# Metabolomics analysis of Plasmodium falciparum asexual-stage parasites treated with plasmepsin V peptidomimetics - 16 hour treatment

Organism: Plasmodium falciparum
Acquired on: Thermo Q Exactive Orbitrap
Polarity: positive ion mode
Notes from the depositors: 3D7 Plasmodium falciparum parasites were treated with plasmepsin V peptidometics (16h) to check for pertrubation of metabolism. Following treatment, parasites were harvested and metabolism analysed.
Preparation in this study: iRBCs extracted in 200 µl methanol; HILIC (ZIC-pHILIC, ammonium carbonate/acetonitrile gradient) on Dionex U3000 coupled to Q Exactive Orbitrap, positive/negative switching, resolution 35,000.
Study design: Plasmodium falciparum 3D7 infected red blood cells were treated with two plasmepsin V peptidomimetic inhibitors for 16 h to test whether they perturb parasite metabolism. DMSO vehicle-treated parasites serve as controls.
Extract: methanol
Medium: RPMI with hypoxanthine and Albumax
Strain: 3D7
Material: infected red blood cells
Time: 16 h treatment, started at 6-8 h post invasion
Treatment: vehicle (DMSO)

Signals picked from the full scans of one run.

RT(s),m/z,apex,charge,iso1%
1066,174.887,4.2e4,-,-
1068,287.027,4.2e4,-,-
1070,97.991,1.7e5,-,-
1070,249.071,6.7e4,-,-
1070,192.897,4.3e4,-,-
1072,178.903,6.4e4,-,-
1072,227.152,4.8e4,-,-
1072,233.924,4.8e4,-,-
1072,340.717,4.1e4,-,-
1074,284.222,5.1e4,-,-
1075,174.887,4.6e4,-,-
1076,158.922,6.3e4,-,-
1076,192.897,4.4e4,-,-
1080,340.203,5.3e4,-,-
1080,214.879,4.8e4,-,-
1081,340.338,5.9e4,-,-
1082,268.104,8.7e4,-,-
1082,357.282,6.4e4,-,-
1083,1032.358,6.6e4,-,-
1084,199.169,4.4e4,-,-
1084,212.079,4.0e4,-,-
1087,217.950,4.0e4,-,-
1088,177.957,8.6e4,-,-
1088,195.968,5.8e4,-,-
1090,285.241,1.7e5,-,-
1090,302.565,7.1e4,3,71
1090,351.250,7.0e4,-,-
1090,130.966,5.7e4,-,-
1090,85.064,5.1e4,-,-
1090,257.152,4.8e4,-,-
1093,97.991,2.0e5,-,-
1094,168.989,6.0e4,-,-
1095,294.206,5.9e4,-,-
1095,227.151,5.1e4,-,-
1095,312.217,4.6e4,-,-
1095,340.717,4.0e4,-,-
1095,162.076,3.9e4,-,-
1095,163.075,3.8e4,-,-
1096,472.377,7.1e4,-,-
1096,498.402,5.8e4,-,-
1096,136.931,4.1e4,-,-
1097,188.617,5.0e4,-,-
1100,276.196,7.7e4,-,-
1101,340.191,6.9e4,-,-
1101,375.224,6.7e4,-,-
1101,302.565,4.4e4,-,-
1101,227.138,4.1e4,-,-
1102,340.293,6.5e4,-,-
1103,188.115,1.8e5,-,-
1103,227.199,6.0e4,-,-
1103,150.026,5.2e4,-,-
1105,342.265,5.3e4,-,-
1107,453.277,7.0e4,-,-
1108,340.717,3.9e4,-,-
1109,331.755,1.1e5,-,-
1111,314.964,4.1e4,-,-
1112,310.008,1.7e5,-,-
1112,491.996,5.0e4,-,-
1114,606.084,1.2e5,1,21
1114,285.742,5.4e4,-,-
1114,212.056,3.6e4,-,-
1115,148.039,5.0e4,-,-
1116,378.057,1.4e5,-,-
1116,394.030,1.3e5,1,19
1116,340.315,5.7e4,-,-
1116,497.336,3.9e4,-,-
1116,294.206,3.9e4,-,-
1117,167.034,1.1e5,-,-
1117,513.977,5.9e4,-,-
1117,173.081,5.4e4,-,-
1117,257.152,4.8e4,-,-
1121,176.961,8.9e4,-,-
1121,340.327,5.1e4,-,-
1121,227.151,4.6e4,-,-
1122,292.941,7.7e4,-,-
1122,195.959,4.8e4,-,-
1122,137.983,4.4e4,-,-
1122,366.909,4.2e4,-,-
1123,340.340,5.2e4,-,-
1124,277.731,4.0e4,-,-
1125,218.974,1.2e5,-,-
1125,236.985,6.5e4,-,-
1125,453.409,6.0e4,-,-
1126,206.654,1.3e5,-,-
1126,177.948,5.3e4,-,-
1126,158.912,4.6e4,-,-
1128,142.938,4.2e4,-,-
1129,316.951,4.1e4,-,-
1130,453.395,4.4e4,-,-
1131,136.931,4.0e4,-,-
1133,302.899,4.0e4,-,-
1135,340.203,5.2e4,-,-
1138,340.339,4.8e4,2,53
1141,195.968,6.5e4,-,-
1145,497.336,4.1e4,-,-
1146,424.102,9.4e4,-,-
1149,306.093,6.3e4,-,-
1149,227.151,4.7e4,-,-
1151,456.351,5.9e4,-,-
1151,340.717,4.0e4,-,-
1153,340.302,1.0e5,-,-
1153,312.217,4.3e4,-,-
1154,452.359,5.3e4,-,-
1154,342.265,4.7e4,-,-
1155,223.096,1.4e5,-,-
1156,340.191,7.0e4,-,-
1156,227.138,4.2e4,-,-
1159,302.565,6.7e4,-,-
1160,177.957,9.6e4,-,-
1161,453.238,3.9e4,-,-
1162,218.984,1.2e5,-,-
1162,340.339,6.8e4,-,-
1162,217.950,6.4e4,-,-
1162,227.219,3.8e4,-,-
1165,340.329,6.7e4,-,-
1165,340.203,5.9e4,2,36
1165,453.451,3.7e4,-,-
1166,227.199,6.1e4,-,-
1169,137.984,5.0e4,-,-
1170,453.409,6.7e4,-,-
1174,332.257,3.8e4,-,-
1179,302.898,4.8e4,-,-
1181,218.110,5.4e4,-,-
1184,340.190,6.9e4,2,35
1184,227.138,3.7e4,-,-
1185,462.349,4.2e4,-,-
1185,344.954,3.7e4,-,-
1188,413.790,7.3e4,-,-
1189,340.203,4.8e4,-,-
1189,275.935,3.6e4,-,-
1191,178.903,5.3e4,-,-
1191,176.923,4.2e4,-,-
1192,106.086,6.5e4,-,-
1192,340.327,5.6e4,-,-
1195,251.164,9.5e4,-,-
1195,235.118,9.2e4,-,-
1195,453.276,7.1e4,-,-
1195,165.054,6.2e4,-,-
1195,294.206,5.7e4,-,-
1195,226.180,5.0e4,-,-
1195,163.075,4.5e4,-,-
1196,300.203,7.0e4,-,-
1196,162.929,6.2e4,-,-
1197,340.314,5.5e4,2,41
1200,312.217,4.1e4,-,-
1201,227.199,5.3e4,-,-
1202,166.050,2.3e5,1,14
1203,373.233,7.7e4,-,-
1203,599.400,4.9e4,1,33
1203,227.152,4.4e4,-,-
1203,88.076,4.3e4,-,-
1204,349.766,6.9e4,-,-
1204,340.191,6.6e4,2,39
1204,453.238,4.1e4,-,-
1204,227.138,3.7e4,-,-
1206,239.127,5.3e4,-,-
1206,183.065,5.0e4,-,-
1207,340.203,4.6e4,-,-
1209,453.277,5.8e4,-,-
1210,612.907,1.2e5,-,-
1210,252.144,9.9e4,-,-
1210,660.133,6.2e4,-,-
1210,536.233,5.2e4,-,-
1212,571.849,1.3e5,-,-
1212,659.902,1.3e5,-,-
1212,572.049,1.2e5,-,-
1212,857.367,8.9e4,-,-
1212,714.391,4.4e4,-,-
1212,526.372,4.2e4,-,-
1213,612.549,1.1e5,-,-
1214,612.694,2.6e5,-,-
1214,659.823,2.4e5,-,-
1214,612.766,2.3e5,-,-
1214,659.670,1.7e5,-,-
1214,659.593,1.2e5,-,-
1214,779.607,1.0e5,-,-
1214,205.154,8.2e4,-,-
1214,714.475,7.8e4,3,189
1214,536.422,6.2e4,-,-
1214,659.515,6.2e4,-,-
1215,659.747,2.0e5,-,-
1215,714.642,1.4e5,3,77
1215,571.915,1.3e5,-,-
1215,779.516,9.9e4,-,-
1215,779.334,9.7e4,-,-
1215,571.982,9.3e4,-,-
1215,714.558,9.2e4,-,-
1215,571.783,9.0e4,-,-
1215,136.931,4.8e4,-,-
1215,779.880,4.5e4,-,-
1215,572.250,3.7e4,-,-
1216,612.836,1.9e5,-,-
1216,612.623,1.7e5,-,-
1216,714.724,1.6e5,-,-
1216,779.425,9.2e4,-,-
1216,660.054,8.9e4,-,-
1216,857.465,5.8e4,-,-
1216,857.267,5.2e4,2,96
1216,779.971,3.8e4,-,-
1217,659.976,1.3e5,-,-
